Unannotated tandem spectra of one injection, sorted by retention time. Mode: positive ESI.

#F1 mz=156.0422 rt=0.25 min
pk 74.0966 175
pk 75.0998 9
pk 96.9217 11
pk 96.9685 15
pk 98.9188 11
pk 110.0712 50
pk 112.0522 17
pk 130.0629 119
pk 131.0665 6
pk 156.0420 999

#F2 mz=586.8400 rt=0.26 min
pk 80.9478 633
pk 82.9449 223
pk 90.9765 171
pk 96.9217 644
pk 98.9188 251
pk 112.8956 999
pk 114.8930 406
pk 116.8924 45
pk 134.0191 54
pk 135.0027 118
pk 149.9946 74
pk 150.9767 199
pk 158.9663 44
pk 160.0340 112
pk 162.0501 100
pk 191.0400 109
pk 196.8681 34
pk 198.8652 77
pk 206.8942 123
pk 207.0142 121
pk 208.8911 134
pk 216.9225 275
pk 218.9200 99
pk 219.0860 34
pk 256.8197 73
pk 264.8557 40
pk 266.8486 76
pk 403.0072 564
pk 404.0105 68
pk 418.9819 106
pk 434.9551 49
pk 460.9663 195
pk 462.9728 37
pk 476.9495 46
pk 492.9111 62
pk 518.9347 38

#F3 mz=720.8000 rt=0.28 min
pk 80.9479 154
pk 82.9458 47
pk 90.9772 17
pk 96.9217 450
pk 98.9189 170
pk 104.1078 19
pk 112.8956 999
pk 114.8930 460
pk 116.8921 48
pk 134.0202 32
pk 135.0028 74
pk 150.9787 53
pk 160.0361 14
pk 162.0520 44
pk 164.0302 17
pk 166.0847 14
pk 176.0105 14
pk 178.0270 37
pk 180.0047 16
pk 191.0403 190
pk 191.0792 18
pk 192.0452 13
pk 203.0553 38
pk 206.8951 23
pk 207.0141 81
pk 216.9220 58
pk 221.0203 13
pk 222.8704 17
pk 224.8680 17
pk 232.8992 32
pk 234.8967 13
pk 403.0072 95
pk 418.9843 17
pk 460.9715 14
pk 476.9473 12
pk 478.9458 12

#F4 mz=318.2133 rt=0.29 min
pk 60.0559 14
pk 70.0653 12
pk 80.9479 457
pk 82.9449 83
pk 96.9217 28
pk 112.8959 13
pk 114.8931 13
pk 116.0706 20
pk 118.0862 10
pk 134.0189 37
pk 135.0029 208
pk 136.0482 15
pk 138.0528 18
pk 138.9066 94
pk 140.0682 64
pk 144.1020 999
pk 145.1054 83
pk 154.9694 17
pk 156.0768 11
pk 158.0926 10
pk 164.9301 46
pk 175.1189 248
pk 176.1223 18
pk 191.0402 61
pk 194.0229 20
pk 198.9150 13
pk 199.9903 17
pk 200.0409 24
pk 203.0527 387
pk 204.0566 19
pk 212.9726 12
pk 244.8702 11
pk 283.0273 32
pk 318.2126 10

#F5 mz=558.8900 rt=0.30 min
pk 80.9479 307
pk 82.9450 140
pk 96.9217 450
pk 98.9187 149
pk 112.8956 546
pk 114.8931 207
pk 135.0028 403
pk 150.9768 189
pk 162.0515 27
pk 164.9322 62
pk 166.0851 26
pk 180.9057 57
pk 191.0430 207
pk 198.8645 63
pk 199.9928 33
pk 207.0149 155
pk 221.0204 26
pk 234.9827 28
pk 254.8248 27
pk 256.8234 30
pk 280.0931 24
pk 337.0626 134
pk 381.0192 152
pk 390.9941 71
pk 396.9953 24
pk 403.0073 999
pk 404.0103 245
pk 405.0197 65
pk 412.9775 95
pk 418.9850 57
pk 432.9797 24
pk 460.9747 98
pk 462.9629 215
pk 463.9753 30
pk 520.9283 24
pk 522.9769 70

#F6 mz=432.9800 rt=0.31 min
pk 80.9479 42
pk 82.9449 20
pk 96.9228 16
pk 112.8969 25
pk 135.0029 81
pk 164.9322 12
pk 191.0435 12
pk 194.0254 15
pk 199.9931 14
pk 204.0242 19
pk 215.9648 22
pk 269.0520 16
pk 315.0838 13
pk 337.0611 181
pk 359.0436 63
pk 375.0178 26
pk 396.9987 999
pk 398.0020 124
pk 398.9988 67

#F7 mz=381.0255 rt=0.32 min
pk 62.9820 108
pk 80.9479 118
pk 82.9448 74
pk 96.9218 46
pk 112.8966 27
pk 132.0033 38
pk 132.9887 26
pk 135.0028 241
pk 150.9768 84
pk 162.0499 46
pk 164.9300 112
pk 171.9980 20
pk 191.0400 104
pk 199.9651 18
pk 199.9906 547
pk 200.9970 30
pk 203.0255 18
pk 203.0526 562
pk 204.0276 21
pk 204.0607 56
pk 207.0141 57
pk 213.0025 53
pk 226.0060 36
pk 234.9814 38
pk 255.0322 187
pk 256.0374 16
pk 269.0471 46
pk 295.0293 18
pk 309.0081 16
pk 309.0460 24
pk 323.0192 144
pk 324.0277 17
pk 335.0190 30
pk 337.0350 102
pk 353.0305 56
pk 381.0251 999

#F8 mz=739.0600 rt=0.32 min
pk 82.9457 19
pk 91.9279 24
pk 96.9226 53
pk 103.8701 23
pk 112.8956 244
pk 114.8940 40
pk 120.9134 21
pk 124.0612 23
pk 191.0424 30
pk 198.9270 25
pk 199.9906 222
pk 203.0548 42
pk 207.0163 30
pk 255.0363 105
pk 257.0770 35
pk 269.0515 88
pk 296.2692 25
pk 315.0791 999
pk 316.0861 120
pk 331.0566 83
pk 353.0387 109
pk 359.0486 157
pk 381.0248 239
pk 403.0067 588
pk 404.0167 39
pk 680.0423 26

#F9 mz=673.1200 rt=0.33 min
pk 112.8943 13
pk 132.0030 25
pk 138.0528 20
pk 175.0455 17
pk 182.0418 16
pk 199.9905 77
pk 203.0768 37
pk 204.0242 86
pk 217.0553 23
pk 221.0865 21
pk 233.0505 15
pk 247.0657 27
pk 255.0330 23
pk 257.0739 14
pk 269.0467 12
pk 279.0552 38
pk 315.0787 636
pk 316.0825 77
pk 323.0200 16
pk 337.0612 999
pk 338.0645 124
pk 339.0685 15
pk 359.0432 34
pk 381.0253 368
pk 382.0284 47
pk 673.1161 50

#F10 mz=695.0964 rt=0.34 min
pk 112.8966 22
pk 132.0045 37
pk 134.0202 17
pk 138.0544 39
pk 146.0202 19
pk 175.0466 13
pk 176.0678 36
pk 178.0097 19
pk 199.9906 88
pk 203.0794 42
pk 204.0243 131
pk 233.0518 13
pk 247.0695 21
pk 255.0368 37
pk 257.0513 15
pk 269.0481 221
pk 270.0539 17
pk 271.0674 12
pk 279.0593 50
pk 287.0581 72
pk 293.0753 14
pk 301.0417 47
pk 315.0795 537
pk 316.0827 73
pk 337.0610 595
pk 338.0648 69
pk 353.0343 36
pk 359.0435 999
pk 360.0464 132
pk 381.0331 39
pk 396.9992 57
pk 403.0073 277
pk 404.0148 18
pk 420.9728 13
pk 546.1321 11
pk 695.0956 108

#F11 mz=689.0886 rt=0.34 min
pk 112.8966 11
pk 182.0454 36
pk 220.0008 12
pk 257.0778 26
pk 263.0441 25
pk 295.0327 11
pk 315.0268 29
pk 315.0443 40
pk 315.0788 921
pk 316.0827 103
pk 316.1394 10
pk 331.0500 53
pk 337.0609 102
pk 352.9740 31
pk 353.0352 999
pk 354.0383 118
pk 355.0345 83
pk 359.0486 11
pk 375.0223 26
pk 381.0328 29
pk 396.9974 270
pk 398.0088 36
pk 399.0016 13
pk 689.0968 37

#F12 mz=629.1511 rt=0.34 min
pk 132.0030 15
pk 138.0525 13
pk 203.0767 26
pk 204.0242 63
pk 217.0557 16
pk 221.0867 17
pk 233.0504 13
pk 247.0658 23
pk 279.0551 35
pk 315.0785 148
pk 316.0825 18
pk 337.0608 999
pk 338.0641 126
pk 339.0683 12

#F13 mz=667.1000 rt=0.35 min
pk 176.0674 11
pk 182.0450 20
pk 315.0439 30
pk 315.0786 574
pk 316.0819 76
pk 331.0191 14
pk 331.0529 175
pk 332.0635 21
pk 337.0666 21
pk 353.0361 32
pk 359.0492 18
pk 367.9987 20
pk 374.9656 31
pk 375.0151 999
pk 376.0184 115
pk 377.0154 49

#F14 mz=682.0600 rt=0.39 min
pk 64.9342 11
pk 72.0510 13
pk 112.8963 17
pk 143.9195 13
pk 182.0443 17
pk 301.9962 15
pk 315.0789 999
pk 316.0814 126
pk 345.9891 56
pk 383.8570 20
pk 389.9799 52
pk 390.9843 103

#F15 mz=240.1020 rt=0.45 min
pk 56.9654 6
pk 110.0358 13
pk 112.0380 7
pk 120.0121 7
pk 127.0624 13
pk 128.0457 46
pk 151.9846 7
pk 153.0526 6
pk 178.0559 14
pk 194.0817 18
pk 222.0467 40
pk 222.0764 13
pk 240.1016 999

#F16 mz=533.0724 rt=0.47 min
pk 56.0580 15
pk 60.9894 15
pk 91.1133 18
pk 120.0816 24
pk 140.0305 17
pk 158.9607 28
pk 196.9766 34
pk 210.0537 133
pk 222.0434 162
pk 222.9561 40
pk 226.1938 21
pk 236.9724 21
pk 238.0037 22
pk 239.0130 82
pk 240.0574 78
pk 251.9841 84
pk 264.9873 409
pk 265.9958 27
pk 280.0157 103
pk 281.9932 42
pk 324.0009 999
pk 325.0086 107
pk 353.0309 33
pk 367.9904 298
pk 368.9995 129
pk 369.1134 243
pk 447.3256 22

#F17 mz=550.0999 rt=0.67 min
pk 112.1006 57
pk 144.0819 32
pk 146.0600 165
pk 147.0647 13
pk 159.0930 20
pk 188.0706 999
pk 189.0737 115
pk 205.0972 333
pk 206.1036 46
pk 302.0237 70
pk 346.0091 68
pk 347.0186 21
pk 359.8458 10
pk 372.1451 10

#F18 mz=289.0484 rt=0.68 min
pk 56.9632 12
pk 56.9656 51
pk 84.9605 40
pk 85.0289 11
pk 174.0253 46
pk 192.0333 107
pk 206.0500 16
pk 210.0451 11
pk 215.0520 60
pk 217.0647 144
pk 218.0707 12
pk 222.0462 20
pk 233.0611 30
pk 235.0755 74
pk 236.0819 12
pk 243.0476 43
pk 244.0301 13
pk 261.0281 52
pk 261.0539 999
pk 262.0574 154
pk 263.0631 17
pk 267.8861 21
pk 279.0644 309
pk 280.0711 43
pk 285.8956 11

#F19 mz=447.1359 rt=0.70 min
pk 56.9656 42
pk 63.0036 29
pk 188.0728 140
pk 192.0348 31
pk 217.0682 148
pk 235.0783 34
pk 243.0459 55
pk 261.0540 999
pk 262.0619 156
pk 279.0649 364
pk 288.9303 41
pk 402.1162 51
pk 430.1168 39
pk 447.1413 125

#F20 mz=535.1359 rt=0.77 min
pk 115.8646 54
pk 164.8534 52
pk 188.0734 280
pk 202.2271 51
pk 225.0558 164
pk 243.0671 211
pk 246.9492 59
pk 249.0636 94
pk 269.0466 75
pk 287.0538 401
pk 305.0689 99
pk 331.0438 999
pk 332.0511 118
pk 409.6515 51

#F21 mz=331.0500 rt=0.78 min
pk 50.9823 55
pk 56.9655 125
pk 75.0992 71
pk 120.0818 131
pk 130.0664 156
pk 164.1727 86
pk 169.0085 180
pk 197.0613 76
pk 199.0776 141
pk 201.0359 85
pk 210.1035 74
pk 217.0869 80
pk 218.0137 103
pk 225.0579 494
pk 243.0653 519
pk 261.0579 335
pk 261.0817 84
pk 269.0485 305
pk 285.1055 75
pk 287.0538 999
pk 305.0693 174
pk 331.0471 509

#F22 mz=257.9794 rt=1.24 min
pk 56.9654 39
pk 57.0705 37
pk 62.9824 225
pk 64.9580 36
pk 84.9600 58
pk 104.1079 162
pk 125.9370 60
pk 191.0521 62
pk 192.0352 67
pk 194.0211 232
pk 194.9461 153
pk 210.0438 368
pk 217.9612 141
pk 234.0772 46
pk 234.9513 999
pk 235.8604 42
pk 235.9533 47
pk 236.0251 95
pk 236.9518 56
pk 254.0374 301
pk 257.9808 67

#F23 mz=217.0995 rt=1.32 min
pk 74.0241 14
pk 84.0815 13
pk 84.9601 11
pk 86.0605 16
pk 90.9485 12
pk 102.0558 24
pk 109.0922 12
pk 111.0447 20
pk 126.0924 19
pk 128.9523 14
pk 144.0808 679
pk 145.0762 12
pk 145.0860 71
pk 146.9622 16
pk 154.9430 22
pk 155.0718 48
pk 171.0947 18
pk 172.9530 141
pk 176.9355 71
pk 176.9739 50
pk 177.9680 19
pk 190.9658 48
pk 193.9473 95
pk 194.9436 999
pk 195.9431 108
pk 198.1135 25
pk 200.1281 364
pk 212.9568 68

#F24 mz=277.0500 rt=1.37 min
pk 53.9638 19
pk 55.9352 124
pk 56.9656 33
pk 105.0346 94
pk 109.1022 20
pk 118.0659 24
pk 124.0879 44
pk 149.0252 90
pk 156.0129 60
pk 169.9343 44
pk 183.9148 161
pk 192.0204 33
pk 192.0363 135
pk 201.0752 20
pk 201.9257 101
pk 203.9407 40
pk 204.0439 192
pk 210.0436 567
pk 211.0501 27
pk 213.9226 999
pk 214.9265 40
pk 228.0581 117
pk 231.9332 277
pk 234.9542 24
pk 236.0228 394
pk 236.9425 162
pk 237.0282 35
pk 253.2059 22
pk 254.0089 38
pk 254.0331 677
pk 254.9143 188
pk 255.0162 30
pk 255.0402 111
pk 272.0459 32
pk 272.8971 26
pk 272.9246 124

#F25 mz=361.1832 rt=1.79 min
pk 55.9562 14
pk 57.0707 19
pk 59.0299 14
pk 69.0827 15
pk 84.0449 18
pk 124.9055 16
pk 149.0248 22
pk 269.0951 20
pk 293.9746 18
pk 295.0745 23
pk 361.1828 999

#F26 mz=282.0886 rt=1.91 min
pk 65.0383 16
pk 68.0497 27
pk 92.0493 112
pk 93.0524 37
pk 95.0595 21
pk 108.0443 280
pk 109.0477 82
pk 110.0493 14
pk 110.0599 34
pk 122.0712 42
pk 124.0870 672
pk 125.0906 204
pk 126.0942 29
pk 156.0112 28
pk 157.0147 53
pk 158.0065 448
pk 159.0101 90
pk 176.0171 19
pk 188.0279 18
pk 204.0437 61
pk 205.0468 116
pk 206.0388 999
pk 207.0424 236
pk 208.0420 35
pk 213.1134 67
pk 214.1164 36
pk 282.0893 474

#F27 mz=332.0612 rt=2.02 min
pk 60.0816 34
pk 85.0289 39
pk 109.0659 196
pk 110.0723 50
pk 124.0518 29
pk 136.9738 128
pk 137.0598 999
pk 138.0642 73
pk 153.9992 283
pk 161.0607 76
pk 173.1305 153
pk 179.0725 166
pk 182.0584 141
pk 182.9935 227
pk 213.7493 33
pk 215.8791 31
pk 308.9036 61

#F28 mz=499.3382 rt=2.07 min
pk 84.0812 36
pk 88.8660 20
pk 100.0756 268
pk 102.0912 732
pk 103.0951 27
pk 108.1046 19
pk 123.1176 43
pk 198.1489 999
pk 199.1550 118
pk 206.7883 23
pk 224.0816 22
pk 499.3372 292

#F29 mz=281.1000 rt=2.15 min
pk 60.0811 999
pk 61.0845 26
pk 91.0542 15
pk 117.0568 11
pk 152.0258 20
pk 176.0265 16
pk 178.0415 19
pk 180.0210 719
pk 181.0245 84
pk 182.0179 159
pk 222.0314 869
pk 223.0347 120
pk 223.9702 13
pk 224.0282 212
pk 265.9804 17

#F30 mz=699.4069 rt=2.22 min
pk 52.9727 46
pk 81.0705 75
pk 123.1182 275
pk 145.0512 280
pk 159.0664 93
pk 202.1073 999
pk 203.1135 72
pk 216.1261 471
pk 277.8714 69
pk 588.4085 70

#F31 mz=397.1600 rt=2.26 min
pk 361.1827 35
pk 362.1924 7
pk 397.1596 999

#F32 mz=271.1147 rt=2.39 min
pk 271.1144 999

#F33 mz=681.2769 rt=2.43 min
pk 109.0932 54
pk 110.0725 318
pk 119.9732 52
pk 124.0768 57
pk 130.0677 62
pk 152.0704 999
pk 159.0931 67
pk 224.1100 345
pk 225.1078 71
pk 266.1211 84
pk 267.1162 319
pk 284.1290 147
pk 285.1278 924
pk 286.1295 134
pk 299.1425 83
pk 301.1560 180
pk 314.3098 63
pk 317.0847 63
pk 338.9571 68
pk 400.8248 61
pk 411.1577 118
pk 429.1656 994
pk 430.1769 344
pk 483.5212 70
pk 523.6647 63
pk 636.8374 73

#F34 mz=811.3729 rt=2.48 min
pk 86.0969 63
pk 110.0725 541
pk 159.0924 105
pk 164.1092 53
pk 184.0734 999
pk 224.8439 64
pk 249.1806 62
pk 296.1524 119
pk 324.1491 82
pk 633.6560 66
pk 765.4073 70

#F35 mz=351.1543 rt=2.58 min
pk 58.9746 35
pk 101.0248 44
pk 120.0816 44
pk 127.0399 72
pk 133.8509 48
pk 148.0777 195
pk 162.0609 41
pk 162.0802 89
pk 162.0922 140
pk 163.0885 423
pk 164.0963 253
pk 177.1036 52
pk 187.0891 263
pk 188.0734 219
pk 190.0866 296
pk 191.0835 175
pk 205.0970 934
pk 206.1066 283
pk 207.1136 378
pk 315.1313 44
pk 328.6552 46
pk 351.1532 999

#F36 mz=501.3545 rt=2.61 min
pk 56.0503 25
pk 59.9528 18
pk 81.0704 28
pk 84.0813 31
pk 102.0913 999
pk 103.0955 33
pk 118.0874 104
pk 123.1102 25
pk 123.1183 128
pk 128.1082 28
pk 149.8558 21
pk 184.1706 24
pk 226.8067 22
pk 280.0648 21
pk 501.3539 382

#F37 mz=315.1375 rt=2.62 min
pk 69.0342 30
pk 102.0921 76
pk 111.0452 30
pk 123.1178 44
pk 129.0558 37
pk 133.0648 999
pk 134.0695 79
pk 170.0269 549
pk 171.0325 33
pk 194.1189 69
pk 226.0891 439
pk 227.0942 47
pk 232.9315 108
pk 250.9421 38

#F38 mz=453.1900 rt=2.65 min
pk 104.1080 46
pk 115.0403 162
pk 184.0755 47
pk 186.0415 47
pk 265.7090 41
pk 291.1003 92
pk 326.7758 45
pk 413.2709 70
pk 453.1854 999

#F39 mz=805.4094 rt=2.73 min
pk 60.0450 21
pk 86.0965 311
pk 98.9239 22
pk 104.1075 22
pk 125.0011 44
pk 130.0667 131
pk 146.9839 26
pk 159.0783 114
pk 159.0934 405
pk 170.0611 54
pk 173.1297 39
pk 184.0733 999
pk 187.0895 37
pk 199.0737 33
pk 216.1047 145
pk 225.1041 30
pk 228.1009 94
pk 245.1883 27
pk 246.1117 54
pk 316.1335 136
pk 339.1316 27
pk 403.1646 31
pk 463.3856 24
pk 493.0450 26
pk 691.7988 28

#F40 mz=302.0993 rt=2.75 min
pk 60.0868 24
pk 64.9105 21
pk 102.0919 32
pk 112.1004 34
pk 123.1173 32
pk 124.8815 24
pk 130.0506 45
pk 162.0569 105
pk 194.9440 148
pk 200.1093 36
pk 210.0932 39
pk 212.9536 119
pk 214.0880 43
pk 227.1205 61
pk 228.1049 181
pk 229.1062 40
pk 237.9100 39
pk 241.0987 34
pk 255.1121 637
pk 256.0999 999
pk 257.1038 233
pk 263.9060 39
pk 283.1104 54
pk 284.0940 109
pk 302.1004 508

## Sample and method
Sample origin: Homo sapiens
Mass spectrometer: Q Exactive
Preparation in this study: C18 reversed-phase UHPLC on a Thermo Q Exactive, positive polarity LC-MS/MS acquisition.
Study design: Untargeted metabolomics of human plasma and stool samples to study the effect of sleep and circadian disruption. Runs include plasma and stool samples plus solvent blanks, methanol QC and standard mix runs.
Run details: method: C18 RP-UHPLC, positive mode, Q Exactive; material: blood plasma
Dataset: ONR HumanStudy
Accession: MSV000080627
